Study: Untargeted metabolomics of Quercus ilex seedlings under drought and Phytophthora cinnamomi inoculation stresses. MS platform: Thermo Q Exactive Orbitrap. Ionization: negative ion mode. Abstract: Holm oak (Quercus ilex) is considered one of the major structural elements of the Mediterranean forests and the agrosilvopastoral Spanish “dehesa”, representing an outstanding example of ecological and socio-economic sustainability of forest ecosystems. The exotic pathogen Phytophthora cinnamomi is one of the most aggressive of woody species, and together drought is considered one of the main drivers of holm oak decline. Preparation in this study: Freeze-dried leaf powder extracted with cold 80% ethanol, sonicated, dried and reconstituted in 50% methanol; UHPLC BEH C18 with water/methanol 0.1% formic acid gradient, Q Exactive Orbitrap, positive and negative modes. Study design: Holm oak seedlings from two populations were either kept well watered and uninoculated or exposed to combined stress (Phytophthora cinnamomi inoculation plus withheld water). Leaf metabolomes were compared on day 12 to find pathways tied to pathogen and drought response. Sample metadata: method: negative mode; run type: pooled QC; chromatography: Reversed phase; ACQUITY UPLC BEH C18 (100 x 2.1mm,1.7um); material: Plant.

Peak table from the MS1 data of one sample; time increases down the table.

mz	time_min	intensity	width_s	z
569.353	7.02	2.1e6	4	1
513.196	7.02	1.9e6	4	1
809.301	7.02	1.3e6	4	1
567.172	7.02	1.2e6	5	1
627.190	7.02	8.9e5	3	-
637.341	7.02	8.8e5	4	-
201.113	7.02	8.2e5	3	-
567.114	7.02	8.2e5	4	-
507.187	7.02	5.4e5	3	-
635.326	7.02	5.4e5	7	-
405.212	7.02	4.4e5	4	-
433.207	7.04	1.2e6	5	1
523.238	7.04	1.1e6	5	1
511.239	7.04	8.9e5	3	-
251.090	7.04	8.8e5	3	-
413.267	7.04	7.2e5	12	-
579.226	7.04	6.1e5	3	-
583.218	7.04	4.4e5	4	-
531.113	7.05	2.2e6	3	1
637.247	7.05	1.8e6	4	1
435.223	7.05	1.3e6	3	-
607.203	7.05	1.2e6	5	-
767.143	7.05	1.1e6	3	1
487.218	7.05	1.0e6	5	1
503.211	7.05	7.5e5	4	-
495.208	7.05	6.7e5	3	-
667.237	7.05	6.6e5	2	-
473.202	7.05	6.3e5	6	1
705.234	7.05	4.4e5	3	-
605.184	7.07	2.5e6	3	1
537.197	7.07	2.3e6	4	1
429.176	7.07	1.2e6	16	-
475.218	7.07	1.1e6	7	1
463.218	7.07	1.0e6	6	-
571.179	7.07	1.0e6	7	-
617.260	7.07	8.9e5	3	-
289.105	7.07	8.0e5	4	-
475.124	7.07	7.2e5	3	-
495.150	7.07	6.5e5	6	-
365.100	7.07	6.1e5	4	-
527.169	7.07	4.6e5	3	-
580.407	7.07	4.6e5	3	-
531.205	7.07	4.4e5	6	-
223.134	7.08	2.0e6	4	1
737.132	7.08	1.6e6	4	1
549.158	7.08	1.3e6	5	1
509.179	7.08	1.1e6	5	1
335.111	7.08	1.0e6	3	-
579.148	7.08	4.2e5	3	-
583.166	7.09	3.5e6	3	1
273.077	7.09	3.4e6	4	1
513.231	7.09	3.3e6	4	1
497.166	7.09	2.3e6	4	1
559.218	7.09	1.2e6	4	-
441.191	7.09	9.5e5	5	1
387.069	7.09	8.6e5	3	-
651.153	7.09	7.7e5	3	-
497.201	7.09	7.3e5	4	-
705.275	7.09	4.6e5	3	-
431.192	7.11	1.9e6	4	-
643.166	7.11	1.8e6	4	1
529.168	7.11	1.5e6	4	-
485.166	7.11	1.2e6	4	1
236.096	7.11	1.1e6	3	-
467.168	7.11	8.5e5	4	-
435.092	7.11	7.2e5	3	-
493.229	7.11	6.0e5	4	-
531.223	7.11	5.7e5	4	-
581.222	7.11	4.3e5	11	1
130.944	7.12	4.3e6	9	-
593.129	7.12	3.9e6	3	1
452.167	7.12	1.3e6	4	-
243.160	7.12	1.2e6	9	1
597.254	7.12	9.7e5	4	-
603.265	7.12	6.6e5	4	-
465.176	7.12	4.5e5	9	-
110.976	7.13	3.4e6	11	-
567.134	7.13	1.6e6	3	-
511.217	7.13	1.6e6	7	1
455.213	7.13	1.4e6	3	-
463.255	7.13	1.3e6	8	1
619.260	7.13	1.1e6	5	1
613.286	7.13	1.0e6	4	1
195.066	7.13	1.0e6	3	-
569.202	7.13	9.8e5	3	-
197.963	7.13	8.6e5	34	-
655.281	7.13	6.3e5	3	-
579.205	7.13	4.4e5	7	1
669.259	7.13	4.4e5	5	-
567.338	7.15	4.1e6	4	1
659.270	7.15	3.7e6	4	1
112.982	7.15	2.5e6	17	-
635.325	7.15	1.4e6	4	1
581.187	7.15	9.2e5	3	-
549.216	7.15	6.2e5	6	-
299.186	7.15	6.1e5	5	-
113.556	7.15	5.2e5	2	-
521.331	7.15	4.5e5	4	-
573.218	7.16	2.3e6	3	1
611.195	7.16	2.3e6	3	1
